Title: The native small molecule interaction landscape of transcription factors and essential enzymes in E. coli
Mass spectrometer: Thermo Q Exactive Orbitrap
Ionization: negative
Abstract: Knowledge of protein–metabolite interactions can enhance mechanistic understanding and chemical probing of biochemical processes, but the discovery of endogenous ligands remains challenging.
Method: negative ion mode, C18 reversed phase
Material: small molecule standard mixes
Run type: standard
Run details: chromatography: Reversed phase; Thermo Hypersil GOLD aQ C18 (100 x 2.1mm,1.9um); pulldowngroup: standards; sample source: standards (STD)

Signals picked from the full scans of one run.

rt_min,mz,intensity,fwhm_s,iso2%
2.36,242.888,5.7e3,20,-
2.36,314.861,5.4e3,31,-
2.36,244.163,5.1e3,11,-
2.38,500.848,2.3e4,81,-
2.38,542.806,1.1e4,61,-
2.38,289.024,1.0e4,18,-
2.38,419.896,9.9e3,60,-
2.38,366.054,7.9e3,8,-
2.38,488.831,7.1e3,32,-
2.38,182.961,6.9e3,96,-
2.38,188.951,6.8e3,12,-
2.38,502.860,5.9e3,10,-
2.38,235.858,5.4e3,41,-
2.40,392.895,3.9e4,91,-
2.40,342.896,6.0e3,16,-
2.40,211.001,4.6e3,9,-
2.42,485.188,3.2e4,8,-
2.42,475.159,2.3e4,8,-
2.42,328.899,1.5e4,69,-
2.42,250.913,7.5e3,38,-
2.42,310.858,6.1e3,8,-
2.42,160.938,5.3e3,14,-
2.44,390.900,2.1e4,72,-
2.44,763.288,1.8e4,7,-
2.44,203.092,8.5e3,51,-
2.44,439.182,7.2e3,6,-
2.44,280.905,6.8e3,36,-
2.44,213.022,6.7e3,21,-
2.44,209.081,5.9e3,10,-
2.44,177.075,5.6e3,9,-
2.46,317.124,1.2e4,73,-
2.46,263.938,8.0e3,37,-
2.46,393.897,7.6e3,67,-
2.46,306.848,7.0e3,83,-
2.46,460.883,5.6e3,9,-
2.46,206.082,5.6e3,10,-
2.48,197.081,1.7e4,28,-
2.48,526.829,1.5e4,52,-
2.48,384.250,1.1e4,6,-
2.48,548.798,9.1e3,43,-
2.48,374.222,9.1e3,4,-
2.48,257.910,8.2e3,64,-
2.48,394.892,7.2e3,47,-
2.48,352.883,7.2e3,30,-
2.48,261.943,6.8e3,20,-
2.48,501.849,6.7e3,10,-
2.48,458.817,6.6e3,53,-
2.48,534.819,6.1e3,38,-
2.48,250.874,5.2e3,10,-
2.48,182.945,5.1e3,8,-
2.49,240.891,1.7e4,54,-
2.49,307.082,1.3e4,45,-
2.49,420.892,9.3e3,18,-
2.49,185.874,7.7e3,101,-
2.49,360.869,7.4e3,68,-
2.49,520.856,6.8e3,8,-
2.49,254.906,6.7e3,13,-
2.49,305.161,5.1e3,8,-
2.51,406.877,2.7e4,70,-
2.51,364.900,1.8e4,50,-
2.51,249.059,9.1e3,7,-
2.51,378.836,8.0e3,68,-
2.53,255.088,1.1e4,22,-
2.53,252.916,7.9e3,58,-
2.55,238.895,8.2e3,38,-
2.55,282.892,6.7e3,52,-
2.57,329.056,1.4e4,16,-
2.57,442.841,1.2e4,70,-
2.57,232.946,9.6e3,72,-
2.57,183.065,7.4e3,9,-
2.57,242.111,7.0e3,9,-
2.57,574.777,6.6e3,7,-
2.57,186.943,5.2e3,11,-
2.59,155.107,2.3e4,16,-
2.59,186.113,1.2e4,10,-
2.59,488.831,6.4e3,7,-
2.60,203.128,2.6e4,9,-
2.60,343.158,7.7e3,4,-
2.60,352.951,7.3e3,9,-
2.60,235.009,6.6e3,7,-
2.60,272.922,5.7e3,8,-
2.60,261.134,5.6e3,11,-
2.62,239.092,2.3e4,28,-
2.62,380.945,1.8e4,11,-
2.62,222.992,1.5e4,7,-
2.62,284.925,1.1e4,68,-
2.62,474.850,8.1e3,20,-
2.62,240.958,8.0e3,7,-
2.62,255.030,7.9e3,14,-
2.62,159.892,7.7e3,74,-
2.62,225.938,7.6e3,52,-
2.62,400.828,7.2e3,12,-
2.62,194.989,7.2e3,9,-
2.62,274.957,6.7e3,38,-
2.62,248.080,6.3e3,19,-
2.62,402.822,6.1e3,8,-
2.62,153.091,5.9e3,10,-
2.62,261.943,5.6e3,12,-
2.64,285.066,1.7e4,7,-
2.64,247.118,1.5e4,9,-
